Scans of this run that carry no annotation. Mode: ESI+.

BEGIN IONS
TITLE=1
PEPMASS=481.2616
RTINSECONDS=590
89.0594 5
123.1216 5
135.1319 6
161.1360 5
170.9299 5
223.0645 5
231.8649 7
233.0604 4
240.1622 5
256.2416 5
257.0948 5
271.1705 5
284.1685 4
354.1472 5
357.1472 5
382.3217 5
416.4051 5
479.2598 12
479.3310 13
479.4724 5
479.5265 5
481.2594 100
END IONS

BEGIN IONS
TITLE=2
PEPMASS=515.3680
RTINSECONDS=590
115.0801 6
207.0523 5
209.0940 5
249.0219 5
251.0793 14
311.2961 6
312.2944 10
327.2162 5
329.2211 6
349.1923 5
409.1825 6
418.7419 6
422.3241 6
431.8458 5
494.3501 13
494.8611 8
495.3885 7
495.8752 7
503.3709 7
512.5038 9
513.5033 8
515.3712 100
END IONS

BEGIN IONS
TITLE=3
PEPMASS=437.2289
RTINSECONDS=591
87.0436 28
93.0680 10
98.9848 100
99.0108 10
115.0730 9
133.0819 9
135.1181 11
192.0882 10
195.1730 11
205.0911 11
209.0457 10
215.1281 10
223.0951 13
242.2876 9
247.8990 13
321.1478 21
322.1480 13
390.2621 9
423.3375 13
435.1830 17
435.2079 17
435.3121 9
END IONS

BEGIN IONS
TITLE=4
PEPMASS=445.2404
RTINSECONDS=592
80.9488 5
133.0814 7
159.1169 6
221.0278 5
226.1217 7
234.9954 10
235.1177 6
239.2267 5
248.8441 7
312.6690 11
341.1894 7
341.2327 9
346.1283 6
359.2542 6
397.2918 5
399.2405 23
409.2161 7
424.2942 6
443.1682 8
443.3020 36
443.3345 54
445.2417 100
END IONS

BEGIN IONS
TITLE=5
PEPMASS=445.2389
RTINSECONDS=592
142.0732 5
165.1174 8
179.0673 5
180.8824 6
203.1448 7
226.1113 5
232.9624 6
235.0783 5
262.1503 5
339.2200 10
341.1910 7
354.7682 6
369.2579 5
373.2262 7
375.0409 6
377.2622 5
399.2319 20
442.3704 5
443.1651 5
443.3030 18
443.3354 25
445.2414 100
END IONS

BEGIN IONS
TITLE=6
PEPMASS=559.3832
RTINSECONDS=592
87.0421 31
89.0603 11
99.0801 14
145.0889 9
155.0128 9
255.0338 9
277.2400 11
301.0573 9
411.2686 12
481.3266 9
492.3310 9
500.9089 11
509.3312 10
515.3248 10
515.9167 9
531.3625 41
536.3668 10
541.3543 9
549.3685 14
557.3719 13
557.4485 12
559.3809 100
END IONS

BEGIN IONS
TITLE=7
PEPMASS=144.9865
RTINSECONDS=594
84.9585 5
121.9668 100
122.9665 3
131.9608 15
134.9547 2
END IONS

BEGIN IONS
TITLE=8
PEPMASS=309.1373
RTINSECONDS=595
85.1004 54
111.1121 52
149.1254 59
155.0205 72
174.9043 54
175.1482 59
185.1908 63
198.0049 63
213.0051 52
216.0971 63
220.9058 100
237.1521 54
244.1554 76
248.9798 76
258.9713 67
261.9468 83
266.9992 57
269.7067 57
275.2584 80
276.7012 72
276.9153 87
288.9238 74
END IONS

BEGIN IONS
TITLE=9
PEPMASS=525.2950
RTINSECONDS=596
124.0846 4
128.1094 4
129.1039 4
248.0456 4
282.2805 4
284.1710 4
311.2994 6
334.1950 5
347.3929 4
377.0385 5
431.1484 4
502.3660 9
506.5322 6
507.4292 10
509.3999 6
522.5942 22
523.1948 5
523.2446 4
523.3238 4
523.3825 4
523.5971 7
525.2890 100
END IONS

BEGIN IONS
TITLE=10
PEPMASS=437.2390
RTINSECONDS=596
98.9830 14
115.0776 2
116.9953 7
199.0048 2
227.2008 3
239.1623 3
239.7296 3
245.2238 2
261.0691 3
282.9384 2
319.1995 2
321.1430 7
321.2152 2
329.1693 2
334.8183 2
347.2212 2
351.0701 2
379.2803 2
434.0406 2
435.2110 12
435.2633 2
437.2360 100
END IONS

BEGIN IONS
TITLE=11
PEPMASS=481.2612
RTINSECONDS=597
129.0690 4
165.9254 3
215.1425 3
217.0159 2
229.2123 3
233.0716 3
272.9835 3
311.1174 3
313.2885 3
345.1471 3
346.8036 3
353.2749 2
361.2379 2
402.9540 3
414.8514 3
418.2448 2
434.0034 4
434.8181 3
479.2542 3
479.3174 13
479.4839 3
481.2651 100
END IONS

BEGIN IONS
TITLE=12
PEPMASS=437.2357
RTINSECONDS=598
87.0419 5
89.0614 4
98.9835 17
99.9820 2
116.9943 8
146.9860 2
220.9985 2
221.0536 3
237.0464 2
255.2395 2
274.9156 2
296.8756 2
321.1428 8
335.1112 3
356.2339 3
379.2047 3
381.1894 2
399.2333 2
402.1896 2
403.2031 2
435.2157 11
437.2353 100
END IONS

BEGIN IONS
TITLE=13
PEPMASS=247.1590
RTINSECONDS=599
80.9476 4
90.9614 2
107.0850 3
124.0590 2
124.0860 100
125.0925 10
126.0684 2
126.0888 3
148.0884 2
149.0105 7
159.2002 4
162.0894 2
189.1140 10
206.1349 5
212.1438 3
213.1169 5
221.2182 2
END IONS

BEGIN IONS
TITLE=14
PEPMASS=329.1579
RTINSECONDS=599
81.0699 12
144.0608 10
151.1018 11
194.1301 12
240.0829 11
242.1559 10
271.0809 7
271.1046 8
271.9158 13
275.2776 8
279.2158 7
283.1720 15
285.2292 12
286.1664 11
287.6908 12
306.0374 9
306.8626 9
315.2580 9
317.6986 10
327.0565 8
327.1679 10
329.1561 100
END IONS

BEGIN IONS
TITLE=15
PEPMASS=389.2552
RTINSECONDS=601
82.9475 5
133.0853 9
134.0901 6
190.9417 5
193.1568 5
222.9790 8
258.1411 5
284.2697 6
297.8365 8
324.9148 5
342.1884 5
346.0908 7
347.2290 7
355.2046 5
357.2210 5
370.2520 7
371.2269 41
372.2266 15
373.2125 8
385.2401 8
387.1984 100
389.2549 73
END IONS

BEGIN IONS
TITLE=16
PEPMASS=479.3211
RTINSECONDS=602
98.9881 28
133.0850 55
154.1551 14
198.0184 15
205.0156 13
220.0652 12
243.1307 18
263.8268 17
265.1592 12
297.1339 15
311.1373 44
350.1506 15
389.1274 14
448.8234 20
454.8868 13
459.2758 69
460.2596 17
474.9742 15
476.3065 53
476.3873 12
477.3103 17
479.3274 100
END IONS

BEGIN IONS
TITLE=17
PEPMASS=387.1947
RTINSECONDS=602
89.0618 23
109.1013 7
133.0840 17
195.0464 6
195.0868 6
202.8939 7
219.1344 7
265.9840 8
283.1518 9
299.1661 9
316.9779 9
320.1934 7
331.2206 7
341.1938 11
370.4562 8
371.2309 43
372.2263 12
385.1582 8
385.2209 14
385.2595 25
385.2956 49
387.1971 100
END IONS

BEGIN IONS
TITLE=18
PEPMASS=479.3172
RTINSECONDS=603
80.9508 43
81.0705 46
98.9828 100
109.0999 41
124.9351 38
142.9358 43
169.0939 64
227.2193 54
229.1356 41
275.0600 68
300.0160 52
327.1962 45
353.0778 48
354.9972 46
371.1431 43
417.9707 45
422.9895 41
437.1913 52
457.0806 57
459.2734 52
460.2814 54
477.2865 39
END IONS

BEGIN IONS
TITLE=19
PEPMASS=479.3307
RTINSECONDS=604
193.0333 11
204.9319 11
214.1136 13
224.8644 13
225.0393 14
250.9411 11
253.1360 21
293.0586 12
310.2163 14
312.1450 20
322.1683 15
394.1940 12
400.1774 13
421.1819 13
437.8554 11
443.1395 11
445.9365 13
459.2946 23
464.3501 11
465.3765 16
477.2040 14
479.3253 100
END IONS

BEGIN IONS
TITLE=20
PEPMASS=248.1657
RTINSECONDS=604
80.9475 3
124.0866 100
125.0914 10
136.1311 2
148.0891 19
149.0920 2
189.0471 2
189.1018 5
206.1400 8
229.0518 2
END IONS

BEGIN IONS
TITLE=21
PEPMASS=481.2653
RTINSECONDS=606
82.9445 3
89.0604 3
175.1352 4
191.1416 2
194.9936 2
201.0149 3
230.0516 2
235.9652 2
265.2834 4
289.1155 2
293.1302 3
305.1378 2
311.1282 3
360.9733 2
388.0341 2
409.1632 3
421.2290 3
466.3795 2
479.2195 2
479.2616 3
479.3196 30
481.2604 100
END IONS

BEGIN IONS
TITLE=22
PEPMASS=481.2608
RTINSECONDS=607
134.0884 2
137.1255 2
193.0941 2
231.9846 2
246.1938 2
257.7090 4
271.2370 2
284.1901 3
292.9883 2
311.2963 2
315.0014 2
353.1881 3
421.2257 3
429.1866 3
439.2003 2
439.3183 3
446.8094 2
449.4033 4
465.3557 3
479.2521 8
479.3242 19
481.2621 100
END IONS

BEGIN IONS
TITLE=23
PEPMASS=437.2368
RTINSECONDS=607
98.9837 29
112.0369 2
133.0902 2
149.1308 2
155.0696 2
155.1431 2
174.9710 2
221.0606 3
228.0505 2
253.0447 2
269.1455 2
304.9777 2
321.1411 7
321.1988 2
341.2470 3
397.1825 2
421.3546 3
430.0387 2
435.2139 6
435.3531 3
435.4102 2
437.2346 100
END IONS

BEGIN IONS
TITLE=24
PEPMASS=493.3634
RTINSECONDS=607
142.9341 9
193.1956 9
197.1012 9
247.0841 10
277.1015 17
285.6925 9
287.0035 10
289.0466 9
300.1309 9
311.2841 18
316.2069 10
326.1862 12
351.2416 11
360.2304 9
409.1766 18
411.1690 11
411.3562 10
454.1928 19
490.3660 9
491.2910 11
491.3209 14
493.3653 100
END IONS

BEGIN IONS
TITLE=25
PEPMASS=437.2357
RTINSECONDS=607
98.9841 31
120.9691 2
133.0806 2
137.1309 2
145.0912 2
203.1241 2
221.1007 2
239.0300 2
239.1508 2
267.0157 2
321.1496 5
333.8914 2
354.9835 2
392.2895 2
395.9300 2
418.9483 2
421.3522 2
422.3609 2
435.1710 2
435.2128 8
435.3085 2
437.2361 100
END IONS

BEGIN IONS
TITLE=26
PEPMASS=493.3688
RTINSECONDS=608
98.9864 13
190.8997 8
217.0943 8
218.0962 8
233.0739 10
234.0835 10
247.8137 8
251.0719 11
254.0658 10
285.1940 8
312.2888 10
323.0851 8
323.1555 10
329.2151 20
347.1324 11
409.1759 22
437.2319 12
439.2524 8
444.9024 9
464.3078 9
491.3326 12
493.3684 100
END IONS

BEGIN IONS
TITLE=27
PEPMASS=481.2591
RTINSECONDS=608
142.9542 4
207.0616 5
213.0609 5
217.0910 3
242.2843 3
243.9402 4
299.0497 3
351.1853 6
353.2007 4
353.2383 4
360.2201 3
365.0924 4
387.1678 5
393.1954 5
407.0090 3
412.0817 3
434.0898 4
442.8727 4
445.1091 3
447.0402 3
479.3210 22
481.2633 100
END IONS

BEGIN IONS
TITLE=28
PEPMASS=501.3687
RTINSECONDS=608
87.0302 21
87.0457 23
97.0995 16
98.9166 17
159.0894 17
174.0906 16
203.1284 20
207.0589 29
261.1752 16
281.1896 21
311.2934 30
393.2215 18
413.3143 20
457.2683 19
458.2841 17
485.9993 19
498.2135 18
498.2409 21
499.2437 18
499.4604 14
499.5893 17
501.3668 100
END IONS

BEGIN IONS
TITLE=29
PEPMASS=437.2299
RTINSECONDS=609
98.9847 38
116.9965 4
133.0887 2
177.1081 2
181.0798 3
216.9266 2
224.9400 2
240.9736 2
264.1245 3
318.0334 2
321.1342 5
335.1227 2
350.8959 2
372.8938 3
380.1537 2
394.1070 2
397.1090 2
421.3272 3
434.9671 2
435.2145 13
435.3141 3
437.2341 100
END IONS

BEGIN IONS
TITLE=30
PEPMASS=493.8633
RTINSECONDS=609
81.0321 20
98.9201 25
100.1111 26
137.1311 22
140.0669 32
161.0094 25
186.0115 20
209.0552 20
233.0699 41
234.0701 22
255.2490 22
261.1500 23
276.1569 24
306.1593 21
307.1586 21
307.6964 25
311.2999 27
321.1270 22
389.8728 31
453.1468 23
471.3571 38
493.8677 100
END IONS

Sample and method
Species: Homo sapiens
MS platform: maXis impact HD
This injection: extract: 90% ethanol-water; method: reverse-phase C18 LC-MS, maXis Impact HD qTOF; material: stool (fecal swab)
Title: American Gut Phase 1 - Metabolomics
Tags: human, stool, fecal, metabolome
